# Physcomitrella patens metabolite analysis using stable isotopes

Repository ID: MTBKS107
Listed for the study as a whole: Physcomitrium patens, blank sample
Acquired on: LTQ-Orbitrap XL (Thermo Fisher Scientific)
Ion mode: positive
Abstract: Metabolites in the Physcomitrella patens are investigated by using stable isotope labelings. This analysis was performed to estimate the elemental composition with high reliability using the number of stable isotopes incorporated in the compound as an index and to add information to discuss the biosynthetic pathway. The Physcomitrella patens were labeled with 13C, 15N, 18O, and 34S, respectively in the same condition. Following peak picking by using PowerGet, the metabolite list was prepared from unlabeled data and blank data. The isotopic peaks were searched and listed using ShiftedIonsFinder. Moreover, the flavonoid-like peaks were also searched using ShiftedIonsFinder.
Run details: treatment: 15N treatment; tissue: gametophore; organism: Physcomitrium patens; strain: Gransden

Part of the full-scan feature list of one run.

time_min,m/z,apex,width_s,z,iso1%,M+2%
14.23,345.198,1.8e5,10,2,34,-
14.26,608.276,4.5e5,9,1,14,9
14.26,311.092,2.5e5,12,1,12,-
14.26,639.410,1.9e5,9,-,-,-
14.26,429.196,1.9e5,9,-,-,-
14.26,365.127,1.8e5,7,-,-,-
14.26,609.271,1.4e5,9,1,29,-
14.29,119.070,9.3e5,10,-,-,-
14.29,328.160,9.3e5,9,1,11,5
14.29,149.081,4.4e5,9,-,-,-
14.29,329.157,3.9e5,9,1,12,-
14.29,175.130,2.0e5,12,2,21,-
14.35,181.660,1.0e6,6,-,-,-
14.35,372.150,6.1e5,7,1,14,-
14.35,180.633,5.7e5,15,2,26,-
14.35,355.123,3.1e5,9,-,-,-
14.35,337.113,2.5e5,9,1,14,-
14.35,373.147,2.5e5,7,-,-,-
14.35,179.138,2.4e5,15,-,-,-
14.35,386.129,2.2e5,9,-,-,-
14.35,360.259,1.9e5,15,-,-,-
14.35,389.160,1.7e5,31,1,18,-
14.35,393.079,1.6e5,7,-,-,-
14.35,603.221,1.4e5,7,-,-,-
14.39,101.060,8.2e5,13,-,-,-
14.39,180.135,2.4e5,12,2,21,-
14.39,371.150,2.2e5,7,-,-,-
14.39,321.190,1.8e5,9,2,32,-
14.41,360.314,8.3e5,8,-,-,-
14.41,325.121,4.8e5,8,1,12,-
14.41,320.220,3.0e5,8,-,-,-
14.41,320.718,2.9e5,10,-,-,-
14.41,322.113,1.7e5,10,-,-,-
14.41,461.275,1.7e5,13,2,59,-
14.43,100.112,8.9e5,6,1,7,-
14.43,359.317,7.9e5,8,1,16,-
14.43,358.319,3.1e5,8,-,-,-
14.43,247.129,1.5e5,8,-,-,-
14.46,529.239,1.1e6,11,1,23,3
14.46,248.126,6.0e5,8,1,18,94
14.46,311.134,5.0e5,8,-,-,-
14.46,336.222,4.7e5,8,2,36,-
14.46,559.250,4.0e5,8,1,21,-
14.46,181.162,3.7e5,10,2,21,-
14.46,591.250,3.5e5,11,-,-,-
14.46,357.322,3.3e5,10,1,19,-
14.46,442.138,2.0e5,11,-,-,-
14.46,323.178,1.6e5,6,-,-,-
14.49,219.149,1.6e5,8,-,-,-
14.51,628.235,4.2e5,16,2,60,-
14.51,639.411,3.4e5,7,1,30,-
14.51,635.423,1.8e5,7,-,-,-
14.51,723.251,1.4e5,11,1,38,-
14.54,579.262,4.9e5,10,1,24,-
14.54,615.158,2.9e5,10,1,38,-
14.54,163.156,2.5e5,8,-,-,-
14.54,399.186,2.3e5,10,-,-,-
14.54,768.294,1.6e5,14,2,64,-
14.54,320.209,1.5e5,10,2,39,-
14.57,326.293,1.1e6,8,1,22,65
14.57,304.705,9.6e5,6,-,-,-
14.57,609.400,7.7e5,6,1,31,-
14.57,255.198,7.4e5,8,1,17,-
14.57,304.207,5.2e5,6,-,-,-
14.57,445.262,5.2e5,6,2,44,-
14.57,269.214,4.1e5,8,-,-,-
14.57,605.412,3.9e5,6,1,22,28
14.57,163.155,3.7e5,8,-,-,-
14.57,252.207,3.2e5,8,-,-,-
14.57,443.268,3.1e5,6,-,-,-
14.57,213.151,2.3e5,8,-,-,-
14.57,227.167,2.0e5,8,-,-,-
14.57,390.153,1.8e5,11,-,-,-
14.57,608.403,1.7e5,8,-,-,-
14.57,254.201,1.6e5,8,-,-,-
14.57,266.223,1.6e5,8,-,-,-
14.57,163.159,1.5e5,5,-,-,-
14.57,163.146,1.4e5,6,-,-,-
14.60,165.148,9.1e5,8,2,22,-
14.60,329.277,3.0e5,8,-,-,-
14.60,165.134,2.6e5,6,-,-,-
14.60,165.157,2.3e5,8,-,-,-
14.62,623.379,3.0e5,8,1,30,-
14.62,363.134,2.6e5,8,-,-,-
14.62,322.113,1.8e5,6,-,-,-
14.62,369.152,1.7e5,8,-,-,-
14.65,182.070,2.9e5,8,-,-,-
14.65,627.737,1.9e5,8,-,-,-
14.67,442.138,3.4e5,8,-,-,-
14.67,373.162,1.6e5,8,1,14,-
14.70,333.090,1.4e5,6,-,-,-
14.73,405.098,1.4e5,8,-,-,-
14.75,371.132,2.5e5,11,-,-,-
14.75,197.132,1.8e5,11,-,-,-
14.78,353.108,9.5e5,11,1,13,2
14.78,370.134,6.8e5,10,1,14,-
14.78,373.194,4.8e5,8,2,38,-
14.78,335.097,4.5e5,11,1,17,-
14.78,281.095,4.4e5,10,1,13,-
14.78,325.121,2.6e5,10,-,-,-
